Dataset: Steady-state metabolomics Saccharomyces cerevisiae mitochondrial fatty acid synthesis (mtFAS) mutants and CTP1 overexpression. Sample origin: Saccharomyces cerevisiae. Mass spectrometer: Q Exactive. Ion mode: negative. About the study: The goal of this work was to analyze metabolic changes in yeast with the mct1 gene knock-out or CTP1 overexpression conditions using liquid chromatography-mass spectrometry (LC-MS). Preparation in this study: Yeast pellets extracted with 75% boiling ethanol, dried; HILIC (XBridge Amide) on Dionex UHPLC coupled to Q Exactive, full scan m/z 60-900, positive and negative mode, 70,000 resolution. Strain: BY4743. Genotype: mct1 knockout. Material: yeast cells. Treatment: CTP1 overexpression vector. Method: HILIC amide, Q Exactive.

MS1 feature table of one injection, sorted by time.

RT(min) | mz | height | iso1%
2.08 | 457.332 | 1.1e7 | 37
2.08 | 714.508 | 9.0e6 | -
2.08 | 805.488 | 8.5e6 | 51
2.08 | 753.456 | 7.6e6 | 42
2.08 | 835.535 | 5.8e6 | 43
2.08 | 730.467 | 4.0e6 | 47
2.08 | 751.441 | 3.7e6 | 47
2.09 | 83.025 | 2.0e7 | -
2.09 | 147.068 | 9.7e6 | -
2.09 | 124.052 | 9.0e6 | -
2.09 | 82.030 | 5.3e6 | -
2.10 | 164.083 | 4.9e6 | -
2.11 | 111.057 | 5.0e6 | -
2.11 | 82.030 | 4.3e6 | -
2.11 | 723.409 | 6.0e6 | 55
2.11 | 225.008 | 9.8e6 | -
2.11 | 167.062 | 7.6e6 | 10
2.12 | 771.530 | 1.7e7 | 44
2.12 | 686.477 | 4.8e6 | 52
2.12 | 507.328 | 3.6e6 | -
2.12 | 531.273 | 3.5e6 | 30
2.12 | 775.531 | 3.4e6 | -
2.13 | 134.895 | 4.0e6 | -
2.15 | 506.325 | 1.3e7 | -
2.15 | 774.529 | 7.2e6 | -
2.15 | 480.311 | 4.0e6 | 26
2.15 | 788.545 | 1.7e7 | 48
2.18 | 522.284 | 1.9e7 | 27
2.20 | 82.030 | 4.5e6 | -
2.20 | 158.072 | 4.0e6 | -
2.21 | 108.057 | 4.0e6 | -
2.21 | 597.304 | 2.2e7 | 29
2.21 | 564.350 | 1.1e7 | 19
2.21 | 496.269 | 8.7e6 | 23
2.21 | 567.350 | 5.7e6 | -
2.21 | 495.256 | 5.0e6 | -
2.21 | 435.251 | 4.7e6 | 25
2.21 | 241.073 | 4.0e6 | -
2.21 | 618.308 | 3.5e6 | 34
2.22 | 178.844 | 3.7e6 | -
2.23 | 566.346 | 1.7e7 | -
2.23 | 581.365 | 1.3e7 | -
2.23 | 464.278 | 7.9e6 | 25
2.23 | 273.089 | 7.2e6 | -
2.23 | 494.252 | 2.0e7 | -
2.23 | 537.331 | 7.6e6 | -
2.24 | 540.331 | 4.3e6 | -
2.24 | 83.025 | 1.5e7 | -
2.24 | 123.057 | 8.3e6 | -
2.24 | 162.067 | 7.6e6 | -
2.24 | 82.030 | 6.0e6 | -
2.25 | 135.057 | 4.8e6 | -
2.25 | 115.030 | 4.7e6 | -
2.25 | 201.078 | 3.6e6 | -
2.25 | 134.895 | 5.0e6 | -
2.26 | 155.037 | 5.0e6 | -
2.26 | 174.067 | 4.0e6 | -
2.26 | 90.010 | 1.1e7 | -
2.26 | 121.052 | 1.1e7 | 7
2.26 | 116.026 | 9.8e6 | -
2.26 | 89.015 | 9.4e6 | -
2.26 | 146.036 | 7.2e6 | -
2.26 | 120.021 | 5.3e6 | -
2.27 | 480.310 | 3.6e6 | 33
2.27 | 452.280 | 8.8e6 | 26
2.27 | 590.277 | 6.8e6 | -
2.28 | 83.025 | 1.6e7 | -
2.28 | 275.069 | 4.9e6 | -
2.29 | 554.346 | 9.9e6 | 29
2.29 | 558.331 | 3.7e6 | 33
2.29 | 568.326 | 3.6e6 | -
2.29 | 479.297 | 2.0e7 | -
2.29 | 105.046 | 1.5e7 | 7
2.29 | 144.057 | 1.1e7 | -
2.29 | 124.052 | 1.1e7 | -
2.29 | 150.067 | 9.2e6 | -
2.29 | 146.073 | 8.1e6 | 11
2.29 | 173.083 | 6.7e6 | -
2.29 | 82.030 | 4.9e6 | -
2.29 | 81.046 | 3.7e6 | -
2.29 | 119.062 | 3.5e6 | -
2.31 | 519.320 | 4.0e6 | -
2.32 | 569.273 | 1.7e7 | -
2.32 | 571.289 | 1.6e7 | 28
2.32 | 407.220 | 1.1e7 | -
2.32 | 357.155 | 7.6e6 | 23
2.33 | 343.140 | 1.2e7 | -
2.34 | 554.309 | 5.4e6 | -
2.34 | 570.276 | 5.3e6 | -
2.34 | 83.025 | 1.3e7 | -
2.35 | 134.895 | 5.4e6 | -
2.35 | 277.122 | 4.1e6 | 14
2.36 | 528.286 | 4.6e6 | -
2.36 | 537.322 | 4.2e6 | -
2.37 | 340.140 | 1.0e7 | -
2.37 | 333.111 | 7.2e6 | 16
2.37 | 134.895 | 5.4e6 | -
2.40 | 82.030 | 4.3e6 | -
2.40 | 96.057 | 5.2e6 | -
2.43 | 122.036 | 1.1e7 | -
2.44 | 198.079 | 1.2e7 | -
2.44 | 143.037 | 6.1e6 | -
2.44 | 106.037 | 6.1e6 | -
2.44 | 170.047 | 5.8e6 | -
2.44 | 107.038 | 5.0e6 | -
2.44 | 108.021 | 4.5e6 | -
2.44 | 104.026 | 4.1e6 | -
2.44 | 117.021 | 4.8e6 | -
2.44 | 82.030 | 3.8e6 | -
2.48 | 155.037 | 1.0e7 | -
2.48 | 141.021 | 3.6e6 | -
2.50 | 271.228 | 5.7e6 | 19
2.50 | 78.919 | 4.1e6 | -
2.50 | 449.150 | 3.5e6 | 21
2.50 | 80.917 | 4.5e6 | -
2.52 | 82.030 | 3.5e6 | -
2.52 | 106.037 | 5.0e6 | -
2.52 | 117.021 | 4.1e6 | -
2.54 | 552.331 | 1.9e7 | -
2.54 | 143.108 | 4.7e6 | -
2.55 | 134.036 | 1.9e7 | -
2.55 | 92.026 | 1.7e7 | -
2.55 | 133.052 | 1.5e7 | 7
2.55 | 116.026 | 1.5e7 | -
2.55 | 147.068 | 1.3e7 | 9
2.55 | 89.015 | 1.1e7 | -
2.55 | 159.031 | 8.4e6 | -
2.55 | 149.047 | 7.7e6 | -
2.55 | 161.047 | 7.7e6 | -
2.55 | 150.067 | 4.9e6 | -
2.55 | 214.073 | 4.8e6 | 10
2.55 | 141.021 | 4.7e6 | -
2.55 | 135.031 | 4.6e6 | -
2.55 | 82.030 | 4.4e6 | -
2.55 | 158.036 | 4.4e6 | -
2.55 | 164.047 | 4.4e6 | -
2.55 | 104.026 | 4.3e6 | -
2.55 | 97.005 | 3.7e6 | -
2.55 | 190.074 | 3.5e6 | -
2.57 | 186.079 | 1.7e7 | -
2.57 | 237.089 | 7.7e6 | -
2.57 | 252.100 | 7.6e6 | 16
2.57 | 150.067 | 5.6e6 | -
2.57 | 239.105 | 4.8e6 | -
2.57 | 266.116 | 4.2e6 | -
2.57 | 264.100 | 4.2e6 | -
2.57 | 227.105 | 4.0e6 | -
2.58 | 96.960 | 1.7e7 | -
2.62 | 274.075 | 5.9e6 | 20
2.63 | 116.929 | 1.6e7 | -
2.64 | 122.036 | 1.4e7 | -
2.64 | 106.045 | 6.9e6 | -
2.64 | 141.021 | 6.9e6 | -
2.64 | 108.021 | 6.5e6 | -
2.64 | 144.020 | 3.8e6 | -
2.65 | 252.100 | 8.8e6 | 10
2.65 | 202.073 | 5.3e6 | -
2.65 | 264.100 | 4.9e6 | -
2.65 | 106.046 | 3.8e6 | -
2.65 | 148.063 | 3.8e6 | -
2.65 | 135.068 | 3.8e6 | -
2.65 | 111.020 | 3.5e6 | -
2.65 | 134.047 | 7.2e6 | -
2.65 | 106.038 | 7.1e6 | -
2.65 | 106.037 | 5.4e6 | -
2.65 | 135.031 | 4.9e6 | -
2.67 | 213.089 | 2.0e7 | 9
2.67 | 146.036 | 1.8e7 | 9
2.67 | 155.037 | 1.4e7 | -
2.67 | 225.089 | 1.2e7 | 14
2.67 | 158.047 | 1.1e7 | 5
2.67 | 184.063 | 1.1e7 | 14
2.67 | 196.063 | 1.0e7 | 10
2.67 | 211.074 | 9.3e6 | 10
2.67 | 182.047 | 9.2e6 | -
2.67 | 159.031 | 8.9e6 | 9
2.67 | 170.047 | 8.8e6 | 8
2.67 | 173.047 | 8.7e6 | -
2.67 | 147.031 | 8.3e6 | -
2.67 | 143.037 | 7.8e6 | -
2.67 | 169.052 | 7.2e6 | -
2.67 | 200.058 | 6.1e6 | -
2.67 | 187.074 | 5.9e6 | -
2.67 | 188.058 | 5.8e6 | -
2.67 | 223.074 | 5.7e6 | 17
2.67 | 134.060 | 4.8e6 | -
2.67 | 238.085 | 4.7e6 | -
2.67 | 199.074 | 4.4e6 | -
2.67 | 146.047 | 4.4e6 | -
2.67 | 132.021 | 3.9e6 | -
2.67 | 181.052 | 3.5e6 | -
2.69 | 120.021 | 9.1e6 | -
2.69 | 310.098 | 4.3e6 | -
2.69 | 287.223 | 3.9e6 | -
2.69 | 101.000 | 3.7e6 | -
2.70 | 93.010 | 8.4e6 | -
2.70 | 161.047 | 6.9e6 | -
2.70 | 117.021 | 6.2e6 | -
2.70 | 143.037 | 6.0e6 | -
2.70 | 99.020 | 4.9e6 | -
